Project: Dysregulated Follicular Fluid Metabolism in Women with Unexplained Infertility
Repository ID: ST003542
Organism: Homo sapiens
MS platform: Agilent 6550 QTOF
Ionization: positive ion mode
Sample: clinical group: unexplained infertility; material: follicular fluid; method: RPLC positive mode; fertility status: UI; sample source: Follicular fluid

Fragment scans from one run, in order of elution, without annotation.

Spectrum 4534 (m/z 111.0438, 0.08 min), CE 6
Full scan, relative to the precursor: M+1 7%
#Mass|rel. int.
110.0387|1
110.0570|1
111.0436|100
111.0810|6

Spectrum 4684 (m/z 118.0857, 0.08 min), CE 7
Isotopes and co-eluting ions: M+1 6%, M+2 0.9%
#Mass|rel. int.
118.0637|1
118.0853|100
118.1299|1

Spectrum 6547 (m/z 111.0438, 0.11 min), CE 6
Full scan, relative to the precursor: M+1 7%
#Mass|rel. int.
111.0436|100
111.0808|5

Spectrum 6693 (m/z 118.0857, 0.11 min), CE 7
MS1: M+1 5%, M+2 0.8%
#Mass|rel. int.
101.0164|1
118.0856|100

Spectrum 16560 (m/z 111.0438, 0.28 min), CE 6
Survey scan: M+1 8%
#Mass|rel. int.
110.0698|2
111.0441|100
111.0796|4

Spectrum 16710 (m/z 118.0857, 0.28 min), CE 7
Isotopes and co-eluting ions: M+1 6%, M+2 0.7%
#Mass|rel. int.
101.0167|3
118.0854|100

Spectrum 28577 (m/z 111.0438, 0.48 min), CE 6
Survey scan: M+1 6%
#Mass|rel. int.
110.0852|5
111.0434|100
111.0806|2
111.2090|1

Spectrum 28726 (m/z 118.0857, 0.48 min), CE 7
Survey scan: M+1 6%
#Mass|rel. int.
118.0854|100

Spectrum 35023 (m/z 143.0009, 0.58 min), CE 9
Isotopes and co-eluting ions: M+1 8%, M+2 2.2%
#Mass|rel. int.
100.0380|100
100.0770|60
113.0604|71
125.0220|63
126.0175|76
142.9969|40

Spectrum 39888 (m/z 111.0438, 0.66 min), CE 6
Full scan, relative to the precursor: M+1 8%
#Mass|rel. int.
110.0954|2
111.0436|100
111.0799|3

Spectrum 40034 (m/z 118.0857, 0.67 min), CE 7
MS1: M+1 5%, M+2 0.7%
#Mass|rel. int.
104.0621|3
118.0853|100

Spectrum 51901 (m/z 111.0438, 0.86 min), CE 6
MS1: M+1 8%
#Mass|rel. int.
111.0182|2
111.0434|100
111.0792|7

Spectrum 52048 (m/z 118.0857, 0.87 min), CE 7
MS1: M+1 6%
#Mass|rel. int.
118.0854|100
118.1261|1

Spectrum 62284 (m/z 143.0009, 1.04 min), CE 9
#Mass|rel. int.
100.0347|100
100.8939|7
101.0360|10
102.0340|7
102.8908|5
103.0178|23
109.9602|9
114.0365|16
117.0574|6
117.0705|4
117.9899|4
124.0412|10
125.0375|6
126.0130|3
127.0119|5
137.9033|5

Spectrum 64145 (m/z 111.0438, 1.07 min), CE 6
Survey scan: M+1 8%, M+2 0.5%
#Mass|rel. int.
110.0333|1
111.0437|100
111.0792|5

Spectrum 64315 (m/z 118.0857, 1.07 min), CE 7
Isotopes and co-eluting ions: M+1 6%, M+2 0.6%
#Mass|rel. int.
101.0164|1
118.0855|100

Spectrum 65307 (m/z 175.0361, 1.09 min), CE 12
#Mass|rel. int.
116.9942|100
117.9951|6
118.9912|22
127.0355|2
133.9285|3
134.0422|3

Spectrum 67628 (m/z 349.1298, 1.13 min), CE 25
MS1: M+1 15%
#Mass|rel. int.
104.1067|38
129.1005|32
134.0580|38
134.9992|17
164.0247|100
165.0607|9
167.0305|12
177.0238|45
180.0484|42
184.9836|17
186.9072|56
214.0102|30
234.9778|79
234.9953|16
276.0845|43
306.1183|28
312.1006|31
332.1367|73

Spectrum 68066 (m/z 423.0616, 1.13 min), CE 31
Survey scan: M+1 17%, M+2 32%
#Mass|rel. int.
101.0090|5
104.9926|4
135.0029|7
150.9666|11
158.9656|2
188.9436|8
219.0824|10
230.0331|10
242.9879|7
245.0007|8
263.0430|4
263.9854|2
283.0063|5
314.0835|6
347.0890|11
353.9580|3
365.1024|100
366.1005|23
421.1276|7

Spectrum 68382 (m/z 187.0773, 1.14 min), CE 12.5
#Mass|rel. int.
110.9708|17
127.0212|60
129.0214|95
129.9924|100

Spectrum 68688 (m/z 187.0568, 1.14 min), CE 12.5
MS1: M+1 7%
#Mass|rel. int.
127.0199|17
129.0014|5
129.0213|18
129.9925|20
146.9889|9
153.1008|18
170.0598|19
187.0556|100

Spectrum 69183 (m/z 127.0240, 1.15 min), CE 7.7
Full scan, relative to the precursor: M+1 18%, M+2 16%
#Mass|rel. int.
126.0557|100

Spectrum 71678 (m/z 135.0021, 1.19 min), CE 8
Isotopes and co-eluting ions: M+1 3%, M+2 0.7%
#Mass|rel. int.
119.0495|40
135.0029|100

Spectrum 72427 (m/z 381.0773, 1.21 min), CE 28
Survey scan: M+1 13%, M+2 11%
#Mass|rel. int.
107.0473|85
112.8941|74
114.0327|58
134.9992|64
137.9815|49
144.9901|30
150.0150|21
154.8821|28
160.0396|75
161.0716|42
164.1082|65
187.0550|8
192.0413|18
205.0686|19
206.8929|18
207.0132|44
208.0567|54
209.0377|94
217.9523|33
243.1292|34
244.0748|14
247.0710|100
261.1079|51
262.0724|61
273.1223|53
283.0712|20
362.1194|18

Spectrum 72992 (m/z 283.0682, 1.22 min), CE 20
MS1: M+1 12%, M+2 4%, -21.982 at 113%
#Mass|rel. int.
104.9870|1
109.0274|1
120.0020|1
123.0632|1
125.0258|1
150.0763|6
151.0748|1
152.9567|2
158.0273|1
165.0291|1
167.1431|1
175.0358|1
193.0742|1
197.0591|1
217.0682|1
217.0916|1
218.0804|1
225.0078|3
225.0739|1
225.0897|1
239.0432|2
241.0398|1
250.0495|1
283.0681|100

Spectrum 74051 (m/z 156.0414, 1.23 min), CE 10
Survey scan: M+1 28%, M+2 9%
#Mass|rel. int.
107.0422|3
110.0704|100
111.0691|8
115.0540|2

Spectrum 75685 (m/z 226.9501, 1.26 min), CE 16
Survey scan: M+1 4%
#Mass|rel. int.
114.0656|100
127.0215|3
129.0202|2
136.9896|3

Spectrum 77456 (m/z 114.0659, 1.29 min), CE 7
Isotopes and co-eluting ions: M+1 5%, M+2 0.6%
#Mass|rel. int.
114.0658|100

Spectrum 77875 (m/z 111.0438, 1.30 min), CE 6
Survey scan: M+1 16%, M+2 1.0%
#Mass|rel. int.
110.0367|2
110.0590|5
110.0967|2
111.0440|100
111.0769|1

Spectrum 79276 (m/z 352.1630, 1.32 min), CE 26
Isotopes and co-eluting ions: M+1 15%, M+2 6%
#Mass|rel. int.
114.0661|75
131.1180|6
158.0584|7
176.0798|3
186.9739|5
204.8342|2
239.1035|100
239.1431|3
240.1046|5
266.9206|4
275.0902|6
277.0740|3
314.9982|3

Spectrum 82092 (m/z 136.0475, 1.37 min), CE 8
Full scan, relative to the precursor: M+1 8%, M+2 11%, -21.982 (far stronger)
#Mass|rel. int.
101.0164|5
105.0557|5
111.0088|5
116.9954|5
119.0364|9
120.0419|10
136.0474|100

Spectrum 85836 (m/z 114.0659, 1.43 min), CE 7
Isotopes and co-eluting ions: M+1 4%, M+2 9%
#Mass|rel. int.
113.9773|1
114.0658|100
114.1056|1
114.1253|1

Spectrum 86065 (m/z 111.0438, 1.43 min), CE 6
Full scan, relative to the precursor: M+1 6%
#Mass|rel. int.
110.0771|1
111.0436|100
111.0777|3
111.1211|1

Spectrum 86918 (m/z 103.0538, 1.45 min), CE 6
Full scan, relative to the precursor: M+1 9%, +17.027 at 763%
#Mass|rel. int.
102.0481|2
102.0883|3
103.0538|100
103.0850|5

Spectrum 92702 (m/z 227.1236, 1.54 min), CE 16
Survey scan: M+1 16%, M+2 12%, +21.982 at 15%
#Mass|rel. int.
114.0656|100
115.0674|3
170.0549|3
227.1230|2

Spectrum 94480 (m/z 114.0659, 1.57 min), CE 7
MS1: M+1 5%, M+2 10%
#Mass|rel. int.
113.0604|2
113.8542|2
114.0659|100

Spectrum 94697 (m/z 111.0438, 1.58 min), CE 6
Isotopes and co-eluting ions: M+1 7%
#Mass|rel. int.
110.0606|4
111.0438|100
111.0790|10
111.1393|1

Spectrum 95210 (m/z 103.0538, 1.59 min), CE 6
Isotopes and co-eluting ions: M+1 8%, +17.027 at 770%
#Mass|rel. int.
102.0446|4
102.0922|9
103.0538|100
103.0815|1
103.1309|5

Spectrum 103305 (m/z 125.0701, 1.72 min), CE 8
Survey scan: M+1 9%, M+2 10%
#Mass|rel. int.
107.0413|6
108.0427|1
109.0347|2
110.0479|2
110.0957|3
125.0698|100

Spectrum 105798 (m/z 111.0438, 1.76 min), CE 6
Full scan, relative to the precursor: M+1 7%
#Mass|rel. int.
110.0587|7
111.0438|100
111.0806|5

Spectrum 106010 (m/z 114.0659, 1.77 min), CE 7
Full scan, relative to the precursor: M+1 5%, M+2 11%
#Mass|rel. int.
113.0265|3
113.0604|3
113.1080|3
113.9025|1
113.9647|1
113.9880|1
114.0661|100
114.1096|1

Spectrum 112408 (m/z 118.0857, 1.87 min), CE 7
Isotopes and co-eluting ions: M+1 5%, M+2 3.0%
#Mass|rel. int.
118.0856|100

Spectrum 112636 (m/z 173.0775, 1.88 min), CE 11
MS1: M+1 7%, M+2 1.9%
#Mass|rel. int.
102.0446|4
104.0705|12
113.0678|3
116.0122|5
116.9972|4
128.0502|5
129.1006|6
131.0611|5
132.9675|5
155.0322|6
155.1216|7
173.0769|100

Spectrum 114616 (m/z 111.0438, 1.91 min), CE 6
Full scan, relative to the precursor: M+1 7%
#Mass|rel. int.
111.0437|100
111.0989|1
111.1577|1

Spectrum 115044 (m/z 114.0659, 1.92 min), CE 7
#Mass|rel. int.
113.0604|5
113.1062|29
114.0664|100
114.0920|22

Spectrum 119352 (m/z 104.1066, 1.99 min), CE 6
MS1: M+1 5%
#Mass|rel. int.
104.1065|100

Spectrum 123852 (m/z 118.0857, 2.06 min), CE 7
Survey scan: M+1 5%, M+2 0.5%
#Mass|rel. int.
118.0857|100

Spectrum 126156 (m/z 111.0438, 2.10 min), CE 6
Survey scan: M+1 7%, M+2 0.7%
#Mass|rel. int.
111.0438|100
111.0795|3

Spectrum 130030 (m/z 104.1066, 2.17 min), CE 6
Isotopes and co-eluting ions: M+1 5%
#Mass|rel. int.
104.1064|100

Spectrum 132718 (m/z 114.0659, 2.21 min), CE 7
#Mass|rel. int.
113.0585|1
113.1030|1
113.9620|1
114.0367|3
114.0655|100
114.0899|9
114.1070|3
114.1256|3

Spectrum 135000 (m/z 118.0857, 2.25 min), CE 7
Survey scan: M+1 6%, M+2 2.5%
#Mass|rel. int.
103.0603|2
118.0853|100
